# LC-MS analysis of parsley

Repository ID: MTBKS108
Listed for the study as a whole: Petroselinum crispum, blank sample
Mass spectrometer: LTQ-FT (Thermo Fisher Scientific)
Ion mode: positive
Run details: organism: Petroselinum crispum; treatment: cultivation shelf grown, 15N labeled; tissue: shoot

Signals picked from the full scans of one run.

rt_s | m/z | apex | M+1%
1604 | 737.200 | 4.3e4 | -
1604 | 562.953 | 4.2e4 | -
1604 | 515.094 | 3.9e4 | -
1604 | 748.642 | 3.1e4 | -
1607 | 353.144 | 7.1e4 | 36
1607 | 964.827 | 4.7e4 | -
1607 | 567.267 | 4.4e4 | -
1607 | 519.215 | 4.0e4 | -
1607 | 483.175 | 3.6e4 | -
1607 | 562.073 | 3.6e4 | -
1607 | 389.192 | 3.4e4 | -
1607 | 560.321 | 3.4e4 | -
1607 | 489.193 | 3.3e4 | -
1607 | 438.081 | 3.0e4 | -
1607 | 245.099 | 2.7e4 | -
1607 | 610.566 | 2.1e4 | -
1610 | 361.132 | 1.7e5 | 35
1610 | 471.683 | 1.7e5 | -
1610 | 679.317 | 1.7e5 | 58
1610 | 464.201 | 1.6e5 | 47
1610 | 693.792 | 1.5e5 | 82
1610 | 720.248 | 1.4e5 | 37
1610 | 686.311 | 1.4e5 | 79
1610 | 325.113 | 1.3e5 | -
1610 | 691.296 | 9.9e4 | -
1610 | 240.144 | 8.6e4 | -
1610 | 859.753 | 8.6e4 | -
1610 | 785.382 | 8.0e4 | 101
1610 | 582.244 | 6.6e4 | -
1610 | 261.073 | 6.5e4 | -
1610 | 843.096 | 5.9e4 | -
1610 | 204.086 | 5.7e4 | -
1610 | 280.139 | 5.6e4 | -
1610 | 804.849 | 5.6e4 | 146
1610 | 667.337 | 5.1e4 | -
1610 | 860.090 | 5.1e4 | -
1610 | 462.252 | 4.2e4 | -
1610 | 614.740 | 4.0e4 | -
1610 | 967.427 | 3.4e4 | -
1610 | 612.646 | 3.1e4 | -
1610 | 518.838 | 2.9e4 | -
1610 | 163.060 | 2.9e4 | -
1610 | 496.145 | 2.8e4 | -
1613 | 267.144 | 7.9e4 | -
1613 | 382.207 | 6.2e4 | -
1613 | 305.099 | 4.4e4 | -
1613 | 605.255 | 4.2e4 | -
1613 | 291.083 | 4.0e4 | -
1613 | 284.170 | 3.8e4 | -
1613 | 673.221 | 3.6e4 | -
1613 | 456.212 | 2.5e4 | -
1613 | 515.188 | 2.4e4 | -
1613 | 483.725 | 2.2e4 | -
1617 | 753.348 | 8.6e4 | -
1617 | 414.196 | 8.3e4 | -
1617 | 607.284 | 5.6e4 | -
1617 | 435.126 | 3.9e4 | -
1617 | 402.197 | 3.8e4 | -
1617 | 537.180 | 3.8e4 | -
1617 | 270.591 | 2.1e4 | -
1624 | 305.120 | 1.1e5 | -
1624 | 363.166 | 2.1e4 | -
1628 | 328.196 | 2.1e5 | -
1628 | 449.214 | 1.1e5 | 21
1628 | 603.226 | 1.0e5 | -
1628 | 283.138 | 3.9e4 | -
1636 | 695.205 | 8.6e4 | -
1636 | 457.154 | 4.4e4 | -
1636 | 913.299 | 4.0e4 | -
1636 | 951.257 | 3.5e4 | -
1636 | 466.192 | 2.0e4 | -
1639 | 495.110 | 1.5e5 | 19
1639 | 623.229 | 1.1e5 | 31
1639 | 253.128 | 7.3e4 | -
1639 | 270.154 | 6.7e4 | -
1639 | 930.326 | 4.7e4 | -
1639 | 393.101 | 4.6e4 | -
1639 | 709.275 | 4.0e4 | -
1639 | 479.136 | 3.8e4 | -
1639 | 552.101 | 2.8e4 | -
1639 | 375.091 | 2.0e4 | -
1642 | 419.204 | 5.7e4 | -
1642 | 249.060 | 4.1e4 | -
1642 | 564.252 | 4.1e4 | -
1642 | 309.130 | 3.2e4 | -
1642 | 967.217 | 3.1e4 | -
1642 | 267.144 | 2.9e4 | -
1642 | 502.212 | 2.8e4 | -
1646 | 312.128 | 8.2e4 | -
1646 | 461.177 | 4.0e4 | -
1646 | 611.121 | 3.6e4 | -
1646 | 333.058 | 3.1e4 | -
1646 | 395.131 | 2.5e4 | -
1650 | 402.233 | 6.3e4 | -
1650 | 402.197 | 4.1e4 | -
1650 | 595.124 | 3.6e4 | -
1650 | 261.018 | 3.3e4 | -
1650 | 325.113 | 2.4e4 | -
1656 | 298.185 | 7.5e4 | -
1656 | 330.998 | 7.1e4 | -
